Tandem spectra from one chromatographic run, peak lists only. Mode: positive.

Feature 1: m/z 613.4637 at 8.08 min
245.114:30 313.275:64 314.276:72 339.290:65 340.292:83 577.519:47 578.523:999 596.530:33 613.469:212

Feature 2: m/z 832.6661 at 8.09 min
184.072:50 361.271:7 387.289:6 474.371:5 517.856:5 612.608:15 630.622:32 631.629:8 649.516:91 773.509:77 773.596:9 803.122:19 803.622:11 829.963:10 832.663:999

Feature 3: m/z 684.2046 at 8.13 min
147.066:14 207.035:20 221.084:34 223.064:15 225.046:24 266.998:29 281.054:35 285.013:13 295.104:22 299.067:23 324.987:22 341.019:181 355.071:123 359.031:29 400.985:30 429.091:278 489.058:18 684.205:999

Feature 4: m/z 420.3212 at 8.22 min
86.098:19 149.022:31 150.026:25 162.946:135 171.141:40 180.957:20 184.073:86 222.022:38 264.270:140 294.177:35 297.010:35 313.005:88 325.040:93 355.086:28 392.325:40 411.313:250 411.816:20 420.319:999

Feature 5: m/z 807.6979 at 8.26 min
184.072:32 594.613:6 618.620:6 624.506:15 624.569:40 624.627:73 748.498:21 748.563:48 748.619:178 772.654:6 805.109:11 807.693:999

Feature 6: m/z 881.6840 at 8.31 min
640.599:22 653.473:8 764.595:50 821.707:6 822.611:11 823.668:148 846.675:5 863.714:5 878.811:5 881.685:999

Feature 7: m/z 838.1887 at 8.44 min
654.617:217 655.621:429 778.610:258 779.614:999 835.985:35

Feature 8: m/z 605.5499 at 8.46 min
95.086:8 121.101:6 236.237:17 237.241:13 250.254:7 252.269:26 253.272:17 264.269:272 265.252:13 265.272:212 267.268:8 282.279:40 283.282:32 340.356:6 575.595:21 587.597:79 603.604:9 605.555:999

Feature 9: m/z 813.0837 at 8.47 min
184.073:999 185.075:21 264.271:21 632.633:26 633.649:24 794.689:56 795.682:82 811.063:27

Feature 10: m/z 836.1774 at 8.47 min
125.001:21 184.073:397 614.636:22 615.633:38 633.646:28 652.600:49 653.607:183 776.597:83 777.537:36 777.600:327 806.147:24 806.643:72 815.703:25 815.738:18 833.481:18 833.967:19 834.674:41 836.183:999

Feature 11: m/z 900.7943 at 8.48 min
86.097:67 184.073:27 198.089:32 573.489:26 575.510:18 605.477:20 627.462:28 629.482:10 695.639:25 717.615:69 829.719:41 840.600:14 840.697:13 841.609:309 865.697:11 897.764:12 897.790:13 900.794:999

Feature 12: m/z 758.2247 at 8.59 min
147.064:16 184.072:261 207.031:11 221.084:31 239.093:11 266.996:11 281.052:152 295.102:11 299.061:52 326.966:11 341.018:61 355.072:57 359.030:20 415.036:69 429.089:82 503.109:148 755.779:13 758.224:999

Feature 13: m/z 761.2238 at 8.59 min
184.073:274 185.079:42 281.052:64 282.054:58 283.050:41 284.051:27 341.020:24 342.016:23 355.073:33 358.071:22 429.094:20 430.094:31 432.087:29 504.105:46 505.111:50 506.109:50 744.204:23 761.224:999

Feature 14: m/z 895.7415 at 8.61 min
184.074:18 601.519:32 603.536:12 613.484:76 615.500:43 639.494:11 654.617:37 751.532:12 778.611:112 781.641:24 810.597:11 810.653:11 835.656:11 835.730:20 837.685:312 838.674:11 877.732:55 895.741:999

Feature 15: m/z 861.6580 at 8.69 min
243.215:15 547.475:47 548.475:51 549.505:17 572.472:19 597.490:35 598.493:70 600.502:18 658.612:104 808.729:19 826.705:735 831.654:26 843.738:19 861.662:999

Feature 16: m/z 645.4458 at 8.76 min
262.251:25 263.256:26 264.266:11 265.272:15 282.290:8 345.160:18 365.316:8 369.351:22 383.212:7 439.275:15 589.385:6 627.568:7 627.629:16 642.644:8 643.371:6 645.445:999

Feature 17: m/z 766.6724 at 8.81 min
81.071:9 88.112:174 133.087:8 184.073:119 493.394:24 549.488:6 577.521:97 581.546:47 625.514:60 684.630:19 706.500:39 707.504:98 707.536:6 725.522:7 749.499:20 766.673:999

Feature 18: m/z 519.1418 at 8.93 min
147.066:133 149.043:124 207.027:45 221.084:89 223.067:66 225.042:38 265.018:77 281.052:999 299.062:307 326.966:246 341.015:214 344.983:70 359.028:221 415.039:181 459.299:54 503.106:365 519.139:562

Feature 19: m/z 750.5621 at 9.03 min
88.113:130 361.280:32 432.352:25 709.382:999 750.562:917

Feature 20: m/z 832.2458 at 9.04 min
184.073:34 221.083:48 266.997:11 281.051:80 295.102:11 299.062:25 341.019:25 355.070:285 415.038:36 429.088:39 503.108:50 577.130:18 649.519:31 772.618:14 773.510:41 815.217:12 815.707:10 832.243:999

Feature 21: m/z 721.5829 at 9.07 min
59.062:10 184.072:10 370.348:6 397.274:111 451.220:28 580.549:23 721.578:999

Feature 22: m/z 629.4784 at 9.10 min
79.058:17 123.114:20 131.079:11 133.105:14 263.236:19 264.268:57 265.272:69 275.197:16 278.287:40 279.286:27 293.212:100 356.285:18 369.354:18 370.354:14 372.105:18 569.317:11 611.469:21 629.479:999

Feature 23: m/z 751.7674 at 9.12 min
88.113:446 264.270:37 325.217:120 343.226:220 495.346:76 568.501:81 646.650:463 711.573:732 733.579:82 734.585:41 751.767:999

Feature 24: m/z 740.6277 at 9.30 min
82.946:31 281.049:21 360.350:21 369.351:36 429.096:22 441.386:32 460.356:48 465.389:20 557.512:19 577.522:27 599.506:33 658.509:20 658.655:23 680.622:224 681.502:45 682.627:75 722.702:39 740.634:999

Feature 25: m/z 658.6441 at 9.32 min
149.022:21 360.353:118 369.352:23 640.630:611 658.649:999

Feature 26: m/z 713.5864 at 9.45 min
183.173:29 327.229:18 345.240:93 439.379:355 440.383:595 467.410:262 468.414:470 495.442:394 496.446:897 523.473:84 524.477:223 552.508:59 713.588:999

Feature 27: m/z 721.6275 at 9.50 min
59.062:21 142.952:15 184.074:35 397.274:37 439.380:85 451.221:135 461.365:18 465.401:25 467.407:13 469.197:18 493.433:32 521.461:138 521.495:21 523.473:14 580.544:86 595.338:50 717.600:69 721.629:999

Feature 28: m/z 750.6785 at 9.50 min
88.113:145 439.377:72 451.377:44 453.396:51 465.390:35 477.396:108 479.404:35 491.416:41 493.425:73 505.426:20 521.459:136 535.472:17 549.488:260 563.504:43 575.502:18 577.521:65 591.540:27 750.670:999

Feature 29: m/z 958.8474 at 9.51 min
88.113:40 603.537:30 604.544:100 605.549:43 630.550:20 631.573:34 663.509:35 675.533:42 676.534:46 839.493:47 881.765:24 899.636:24 945.693:29 945.750:999

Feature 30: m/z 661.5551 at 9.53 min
293.207:87 369.347:13 629.628:17 643.652:26 643.677:26 661.554:999

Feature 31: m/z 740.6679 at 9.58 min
439.379:57 440.383:156 441.389:94 465.394:60 466.398:122 467.404:202 468.415:39 495.433:75 522.465:29 523.467:141 524.474:39 525.484:41 551.502:44 553.510:61 579.526:89 599.510:37 607.566:45 740.671:999

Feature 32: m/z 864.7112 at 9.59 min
519.440:75 543.442:87 545.456:60 549.490:66 551.504:112 563.471:41 565.484:366 577.522:317 591.499:560 597.487:53 599.503:49 619.531:50 623.503:36 647.506:31 829.733:29 847.685:57 847.741:132 864.716:999

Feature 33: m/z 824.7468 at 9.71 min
184.072:76 311.241:34 496.444:40 519.445:56 539.408:38 540.479:34 541.426:72 542.423:52 542.492:39 567.443:31 621.486:39 623.499:47 641.620:32 765.600:70 806.569:56 821.667:696 822.024:40 824.745:999

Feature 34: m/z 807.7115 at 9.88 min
184.072:29 495.450:12 510.460:11 519.444:24 521.459:33 525.456:15 527.465:31 536.477:14 547.472:18 548.482:19 553.480:12 575.504:13 579.492:14 601.525:20 607.534:23 748.567:12 797.667:119 807.708:999

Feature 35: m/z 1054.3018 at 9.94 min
207.033:21 221.083:35 239.093:31 281.051:73 299.063:12 341.018:28 355.069:170 369.131:33 400.985:17 415.036:47 429.089:110 489.056:19 503.107:95 577.120:37 849.697:22 973.708:15 973.731:69 1054.298:999

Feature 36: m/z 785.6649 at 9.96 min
184.073:134 185.075:18 501.467:5 503.411:15 507.436:10 509.462:6 517.428:8 521.459:13 535.472:8 549.481:5 557.460:8 563.503:8 767.768:8 783.168:10 785.665:999

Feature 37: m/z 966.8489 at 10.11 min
88.077:6 88.112:130 313.276:6 575.513:14 577.516:22 601.509:7 603.535:8 651.534:9 653.547:9 655.574:15 864.574:7 940.744:15 948.859:6 949.789:14 963.693:6 966.848:999

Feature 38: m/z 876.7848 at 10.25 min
574.492:15 575.498:44 576.504:91 577.512:122 578.516:142 579.520:110 580.532:47 581.536:30 600.506:27 601.514:74 602.516:109 603.520:102 604.527:19 605.532:19 841.750:16 859.762:107 873.949:9 876.785:999

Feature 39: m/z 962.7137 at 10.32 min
589.520:48 615.538:48 632.639:23 639.527:17 649.517:19 663.541:27 665.545:44 675.540:25 677.554:21 828.722:15 877.725:144 880.743:43 904.747:664 944.882:20 945.791:90 945.824:19 962.704:999

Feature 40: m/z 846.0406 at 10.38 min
161.132:85 184.071:60 236.240:34 237.242:103 265.271:70 283.261:75 313.273:157 547.472:623 548.472:260 549.489:721 551.502:156 573.490:999 575.496:346 588.610:54 589.614:162 601.515:109 616.633:165 827.829:64

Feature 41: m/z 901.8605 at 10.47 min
263.238:47 339.291:40 576.509:52 577.521:105 578.525:189 599.506:234 600.510:439 601.521:707 602.524:999 603.536:593 604.539:843 605.552:59 606.555:113 627.537:100 628.541:249 866.772:85 884.782:579 898.903:48

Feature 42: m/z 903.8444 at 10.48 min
577.517:45 578.523:87 579.528:86 580.530:59 599.508:41 600.508:136 601.515:337 602.523:607 603.529:905 604.535:999 605.544:648 606.547:535 607.558:48 628.540:54 629.543:116 630.547:119 868.778:55 886.789:445

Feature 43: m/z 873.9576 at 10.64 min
263.240:67 264.267:127 265.273:166 573.494:133 574.495:145 575.507:999 576.509:806 577.520:744 578.524:87 591.535:592 599.506:201 600.511:591 601.522:546 602.537:131 603.538:494 855.775:152 856.753:256 857.787:59

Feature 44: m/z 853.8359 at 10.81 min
551.505:320 552.509:566 579.537:478 580.541:999 608.571:34

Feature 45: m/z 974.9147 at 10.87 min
88.078:11 88.113:442 579.530:16 603.534:25 603.550:10 605.551:9 675.599:9 677.629:9 872.773:108 873.785:431 928.674:10 974.916:999

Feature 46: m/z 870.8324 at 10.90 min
253.253:19 579.537:194 580.539:134 581.543:373 582.546:465 583.548:309 593.557:11 870.834:999

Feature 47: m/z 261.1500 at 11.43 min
98.976:999 99.977:91 99.987:46 124.083:34 140.001:144 141.004:211 141.049:144 158.997:211 159.012:115 160.038:442 200.063:43 242.972:95

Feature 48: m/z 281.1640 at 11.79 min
121.029:41 122.031:40 123.033:37 149.023:540 150.026:767 151.028:999 205.086:25 206.090:72 207.092:136 281.166:100

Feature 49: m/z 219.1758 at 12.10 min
54.987:35 56.966:24 71.952:20 98.975:999 116.986:61 158.996:60 159.032:254 177.043:84 203.143:51 219.174:196

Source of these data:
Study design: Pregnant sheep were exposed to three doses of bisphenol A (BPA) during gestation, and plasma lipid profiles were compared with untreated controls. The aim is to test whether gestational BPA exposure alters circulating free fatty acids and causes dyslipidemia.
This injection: run type: pooled QC
Dataset: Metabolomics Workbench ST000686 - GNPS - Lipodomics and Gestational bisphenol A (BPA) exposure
